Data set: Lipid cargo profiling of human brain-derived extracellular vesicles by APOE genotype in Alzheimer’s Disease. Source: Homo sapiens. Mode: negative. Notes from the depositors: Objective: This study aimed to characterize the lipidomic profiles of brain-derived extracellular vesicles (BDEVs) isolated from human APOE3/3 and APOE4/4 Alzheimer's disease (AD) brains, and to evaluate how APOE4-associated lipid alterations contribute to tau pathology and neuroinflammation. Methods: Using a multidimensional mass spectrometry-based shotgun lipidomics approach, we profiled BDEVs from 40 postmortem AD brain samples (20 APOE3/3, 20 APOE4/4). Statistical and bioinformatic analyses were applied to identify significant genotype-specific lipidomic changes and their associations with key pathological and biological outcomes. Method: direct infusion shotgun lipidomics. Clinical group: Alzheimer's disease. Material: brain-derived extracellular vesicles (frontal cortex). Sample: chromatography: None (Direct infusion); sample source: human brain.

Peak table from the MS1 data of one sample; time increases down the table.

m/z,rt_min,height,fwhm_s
881.522,0.29,5.8e4,7
842.629,0.30,1.1e5,47
751.529,0.30,8.8e4,14
828.579,0.30,8.4e4,5
688.951,0.30,7.4e4,8
800.935,0.30,6.8e4,7
770.365,0.30,5.8e4,4
831.525,0.30,8.9e4,9
582.439,0.30,7.4e4,7
903.610,0.33,6.8e4,4
818.583,0.34,1.3e5,47
762.507,0.34,8.6e4,8
909.932,0.34,7.6e4,5
739.005,0.34,7.2e4,15
652.384,0.34,7.1e4,7
575.948,0.34,6.7e4,5
843.597,0.35,1.2e5,71
870.516,0.35,1.1e5,21
634.337,0.35,9.1e4,9
581.330,0.35,7.9e4,6
876.432,0.35,7.8e4,6
714.501,0.35,7.7e4,3
823.567,0.35,7.1e4,3
874.583,0.35,6.8e4,3
815.529,0.35,6.6e4,14
858.550,0.36,7.9e4,4
694.958,0.36,7.7e4,10
804.940,0.36,7.0e4,5
805.544,0.36,5.9e4,3
970.943,0.37,6.1e4,3
891.926,0.37,5.9e4,3
911.567,0.37,7.7e4,11
772.535,0.37,6.8e4,4
745.524,0.37,6.1e4,6
828.505,0.38,6.7e4,4
818.550,0.39,1.0e5,90
779.544,0.39,7.4e4,23
883.928,0.39,6.8e4,5
624.353,0.39,5.8e4,3
709.442,0.40,8.4e4,20
886.511,0.40,8.4e4,6
638.369,0.40,6.0e4,3
875.613,0.41,5.9e4,5
858.626,0.43,1.1e5,71
804.939,0.43,8.7e4,7
765.528,0.43,7.6e4,14
551.957,0.43,7.2e4,7
846.623,0.43,6.7e4,8
769.572,0.44,1.1e5,20
620.358,0.44,6.7e4,4
647.467,0.44,6.4e4,12
903.610,0.44,5.7e4,4
806.572,0.44,1.0e5,25
756.556,0.44,9.4e4,18
850.525,0.44,9.3e4,39
909.641,0.44,9.3e4,3
823.567,0.44,7.7e4,4
796.601,0.44,7.5e4,9
711.627,0.44,6.5e4,3
918.544,0.44,6.4e4,8
770.938,0.44,6.4e4,9
608.358,0.44,6.2e4,6
799.533,0.44,6.1e4,2
575.958,0.44,5.7e4,5
700.940,0.45,9.0e4,4
850.668,0.45,7.7e4,2
790.941,0.46,6.6e4,7
690.946,0.46,6.5e4,5
896.567,0.47,7.4e4,6
678.400,0.47,6.5e4,4
693.446,0.48,8.4e4,19
845.538,0.49,9.4e4,13
860.675,0.49,6.7e4,13
831.525,0.49,6.3e4,9
838.597,0.50,1.2e5,32
610.452,0.50,1.0e5,9
643.449,0.50,9.3e4,7
781.538,0.50,8.8e4,19
772.515,0.50,7.5e4,7
660.555,0.50,7.5e4,10
793.561,0.50,7.0e4,6
745.523,0.50,6.8e4,4
688.950,0.50,6.6e4,5
668.380,0.50,6.4e4,12
769.519,0.50,5.9e4,7
782.569,0.51,7.3e4,16
729.529,0.54,1.1e5,24
887.850,0.54,8.2e4,10
826.436,0.54,6.9e4,5
828.579,0.54,6.7e4,5
558.956,0.54,6.4e4,4
552.274,0.54,5.4e4,5
650.369,0.55,9.5e4,107
658.573,0.55,9.2e4,26
681.504,0.55,8.3e4,11
903.609,0.55,7.7e4,12
808.512,0.55,7.6e4,16
856.500,0.55,7.3e4,8
654.364,0.55,6.8e4,16
828.505,0.55,6.7e4,12
593.452,0.55,6.7e4,6
769.504,0.55,6.2e4,5
974.790,0.55,6.2e4,4
986.918,0.55,6.0e4,3
620.358,0.55,5.9e4,7
714.500,0.56,8.7e4,6
750.938,0.56,8.6e4,12
560.455,0.56,6.7e4,7
900.929,0.57,9.3e4,9
891.927,0.57,6.9e4,5
641.351,0.57,7.3e4,13
591.404,0.57,5.9e4,3
608.954,0.59,8.6e4,3
791.940,0.59,5.9e4,4
872.568,0.59,5.5e4,8
634.337,0.61,7.9e4,6
726.946,0.61,7.3e4,8
737.495,0.61,7.0e4,3
758.936,0.62,9.3e4,17
715.004,0.62,8.5e4,6
843.436,0.62,8.1e4,5
700.941,0.62,7.8e4,8
756.556,0.62,7.5e4,4
565.334,0.62,5.8e4,12
559.378,0.62,5.1e4,3
991.919,0.63,8.5e4,12
678.400,0.63,6.4e4,4
845.612,0.63,6.2e4,14
638.369,0.63,5.8e4,3
859.936,0.64,7.9e4,6
847.664,0.64,7.9e4,9
819.520,0.64,7.3e4,8
656.512,0.64,5.9e4,3
806.572,0.64,8.8e4,11
901.629,0.64,7.5e4,4
828.539,0.64,7.4e4,17
881.521,0.64,7.1e4,4
718.541,0.64,6.4e4,3
926.429,0.65,8.3e4,6
860.532,0.65,7.8e4,4
627.533,0.65,7.0e4,29
647.467,0.65,6.4e4,8
827.522,0.65,6.3e4,3
568.440,0.65,5.8e4,9
866.520,0.65,5.7e4,7
644.961,0.65,5.4e4,7
717.942,0.66,1.1e5,27
838.597,0.66,8.0e4,12
822.634,0.66,7.2e4,6
711.627,0.66,5.3e4,3
608.321,0.67,7.7e4,14
850.667,0.69,7.4e4,14
658.573,0.69,6.8e4,13
660.543,0.69,6.3e4,6
756.557,0.70,7.4e4,6
653.493,0.70,5.8e4,17
660.450,0.71,8.4e4,12
790.941,0.71,7.9e4,7
765.554,0.71,7.7e4,5
634.337,0.71,7.6e4,50
750.938,0.71,7.4e4,14
726.442,0.71,7.1e4,6
911.567,0.71,6.4e4,9
729.545,0.71,5.2e4,4
826.560,0.71,1.1e5,19
560.455,0.71,7.8e4,13
902.545,0.71,7.5e4,6
800.934,0.71,7.3e4,12
704.946,0.71,6.9e4,9
655.564,0.71,6.5e4,3
843.436,0.71,6.5e4,3
693.446,0.71,6.3e4,4
809.533,0.71,6.1e4,8
782.570,0.71,5.9e4,6
624.955,0.72,8.4e4,20
709.442,0.73,9.4e4,19
784.514,0.73,8.0e4,24
741.944,0.73,7.1e4,3
746.513,0.73,6.6e4,28
827.522,0.73,5.9e4,7
659.521,0.74,9.5e4,25
656.512,0.74,8.9e4,6
650.944,0.74,7.6e4,6
918.544,0.74,6.8e4,19
769.519,0.74,6.3e4,4
692.379,0.74,6.1e4,4
594.380,0.76,8.0e4,10
743.443,0.77,7.4e4,4
762.508,0.77,6.7e4,14
664.384,0.77,6.2e4,3
696.374,0.77,6.1e4,5
835.570,0.78,1.0e5,67
811.570,0.78,8.6e4,23
821.537,0.78,7.6e4,13
859.935,0.78,7.4e4,7
850.932,0.78,6.4e4,3
662.368,0.78,6.4e4,6
578.347,0.78,5.8e4,4
781.538,0.78,5.8e4,4
565.334,0.78,5.2e4,3
